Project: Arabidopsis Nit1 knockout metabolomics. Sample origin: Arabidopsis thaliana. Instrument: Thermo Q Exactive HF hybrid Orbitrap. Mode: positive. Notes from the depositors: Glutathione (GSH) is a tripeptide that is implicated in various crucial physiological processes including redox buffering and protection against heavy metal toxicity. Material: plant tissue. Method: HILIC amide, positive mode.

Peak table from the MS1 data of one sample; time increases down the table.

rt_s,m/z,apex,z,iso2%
463,333.116,5.5e6,1,-
463,349.090,2.6e6,-,-
463,328.161,2.4e6,1,-
463,154.098,2.0e6,-,-
463,101.042,1.3e6,-,-
463,261.145,1.3e6,-,-
463,176.128,9.7e5,-,-
463,325.140,4.1e6,1,-
464,206.103,3.1e6,1,-
464,341.085,1.3e6,-,-
465,335.164,2.0e6,1,-
465,205.082,1.5e6,-,-
465,141.066,1.4e6,-,-
465,98.060,6.5e6,1,-
465,227.064,1.2e6,-,-
466,363.167,6.1e6,1,-
466,205.119,5.8e6,1,-
466,194.103,3.5e6,1,-
466,190.144,3.0e6,1,-
466,202.119,3.0e6,1,-
466,252.108,1.6e6,1,-
466,337.140,1.5e6,-,-
466,365.086,1.5e6,-,-
466,164.092,1.4e6,-,-
466,292.202,1.1e6,-,-
466,266.052,1.0e6,-,-
466,188.111,9.9e5,-,-
466,224.077,6.0e6,1,-
466,310.078,3.8e6,1,9
466,234.043,2.3e6,-,-
466,132.066,2.1e6,-,-
466,352.148,2.1e6,-,-
466,185.165,1.1e6,-,-
466,554.128,1.1e6,1,-
466,202.071,1.1e6,-,-
466,103.039,9.8e5,-,-
467,162.113,4.3e6,1,-
467,74.097,3.7e6,-,-
467,400.147,1.2e6,-,-
467,198.038,2.5e6,-,-
467,114.055,1.3e6,-,-
467,81.045,1.1e6,-,-
467,244.130,1.1e6,-,-
467,272.125,1.0e6,-,-
468,231.171,4.9e6,1,-
468,176.056,3.9e6,1,-
468,123.085,3.1e6,1,-
468,214.012,2.2e6,-,-
468,238.129,1.9e6,1,-
468,287.038,1.3e6,-,-
468,296.077,1.3e6,-,-
468,222.080,1.1e6,-,-
468,132.066,6.9e6,1,-
468,233.059,2.7e6,-,-
468,335.132,1.4e6,-,-
469,220.118,5.8e6,1,-
469,187.108,3.3e6,-,-
469,445.157,1.8e6,1,-
469,252.090,1.4e6,-,-
469,254.070,1.4e6,-,-
469,292.086,9.8e5,-,-
469,100.076,6.8e6,-,-
469,449.106,5.2e6,1,7
469,433.132,4.7e6,1,-
469,129.066,1.9e6,-,-
469,118.065,1.7e6,-,-
470,403.198,5.0e6,1,-
470,323.164,2.4e6,1,-
470,67.523,2.1e6,-,-
470,67.524,1.3e6,-,-
470,248.113,1.2e6,-,-
470,456.208,1.1e6,1,-
470,235.111,3.9e6,-,-
470,295.140,2.3e6,1,-
470,352.224,2.0e6,1,-
470,243.182,1.1e6,-,-
471,197.173,2.0e6,-,-
471,86.060,1.8e6,-,-
472,261.109,5.0e6,1,-
472,516.231,4.6e6,1,-
472,294.101,1.8e6,-,-
472,538.213,1.5e6,1,-
472,554.187,1.4e6,1,-
472,561.289,1.3e6,1,-
472,263.124,1.2e6,-,-
472,169.097,3.4e6,1,-
472,245.150,2.0e6,1,-
472,175.108,1.9e6,-,-
472,247.093,1.9e6,1,-
472,118.065,1.8e6,-,-
472,365.085,1.6e6,-,-
472,285.049,1.5e6,-,-
472,269.075,1.3e6,-,-
472,349.172,1.1e6,-,-
473,120.066,4.1e6,-,-
473,213.099,4.0e6,1,-
473,355.114,2.7e6,1,-
473,302.171,2.0e6,1,-
473,228.108,1.4e6,-,-
473,129.055,1.1e6,-,-
473,464.287,6.3e6,1,-
473,249.037,5.9e6,1,7
473,236.113,5.4e6,1,-
473,150.076,4.2e6,1,-
473,148.097,3.8e6,-,-
473,219.134,3.0e6,-,-
473,193.071,2.9e6,1,-
473,312.112,2.9e6,1,5
473,300.108,1.8e6,1,-
473,256.104,1.6e6,-,-
473,276.174,1.5e6,-,-
473,138.055,1.4e6,-,-
473,61.040,1.4e6,-,-
473,206.165,1.3e6,-,-
473,275.124,1.3e6,1,-
473,188.103,1.2e6,-,-
473,168.066,1.0e6,-,-
474,200.103,6.7e6,1,-
474,314.183,6.6e6,1,4
474,292.202,5.6e6,1,-
474,362.086,3.2e6,1,-
474,260.161,1.8e6,-,-
474,259.022,1.8e6,1,-
474,243.048,1.4e6,-,-
474,254.075,1.0e6,-,-
474,270.049,1.0e6,-,-
474,348.141,1.0e6,-,-
474,100.076,6.8e6,-,-
474,220.118,6.7e6,1,-
474,247.129,4.4e6,1,-
475,261.145,3.6e6,1,-
475,529.222,2.2e6,1,-
475,425.177,1.9e6,1,-
475,447.159,1.1e6,-,-
475,232.093,1.1e6,-,-
475,305.085,1.0e6,-,-
475,230.103,4.3e6,1,-
475,166.053,3.9e6,-,-
475,203.103,2.7e6,1,-
475,149.027,1.7e6,-,-
475,102.128,1.2e6,-,-
476,228.098,2.8e6,1,-
476,180.069,2.7e6,-,-
476,217.155,2.7e6,1,-
476,147.022,1.6e6,-,-
476,308.134,1.5e6,1,-
476,72.045,1.3e6,-,-
477,235.111,4.7e6,-,-
477,132.048,2.9e6,-,-
477,232.141,1.1e6,-,-
477,269.184,4.0e6,-,-
477,136.093,3.6e6,-,-
477,258.145,3.3e6,1,-
477,605.206,2.6e6,1,-
477,375.115,2.4e6,1,-
477,233.113,2.1e6,-,-
477,471.117,2.1e6,1,-
477,515.261,1.9e6,1,-
477,72.045,1.7e6,-,-
477,323.124,1.6e6,-,-
477,293.171,1.3e6,-,-
477,110.027,1.1e6,-,-
477,560.165,1.0e6,-,-
477,261.127,1.0e6,-,-
478,100.076,6.9e6,-,-
478,171.077,4.0e6,-,-
478,212.103,1.3e6,-,-
478,144.066,7.1e6,1,-
478,365.085,2.1e6,1,-
478,349.112,2.0e6,1,-
478,416.177,1.5e6,1,-
478,254.070,1.0e6,-,-
478,206.066,9.8e5,-,-
478,300.129,3.0e6,1,-
478,206.085,2.8e6,-,-
478,86.060,2.0e6,-,-
478,173.056,1.7e6,-,-
478,241.074,1.5e6,1,-
478,91.052,1.5e6,-,-
478,286.177,1.3e6,-,-
478,365.182,1.2e6,-,-
479,265.068,4.4e6,1,11
479,303.138,9.9e5,-,-
479,345.214,9.6e5,-,-
479,436.145,4.5e6,1,-
479,332.146,2.2e6,1,-
480,125.023,3.7e6,1,-
480,259.141,3.3e6,1,-
480,305.087,2.3e6,1,-
480,260.161,2.3e6,-,-
480,337.140,2.2e6,1,-
480,252.128,1.0e6,-,-
480,143.034,9.9e5,-,-
480,116.071,6.5e6,-,-
480,198.088,4.8e6,1,7
480,266.160,4.6e6,1,-
480,419.112,4.6e6,1,-
480,258.098,1.4e6,-,-
480,357.214,1.4e6,-,-
480,195.106,1.1e6,-,-
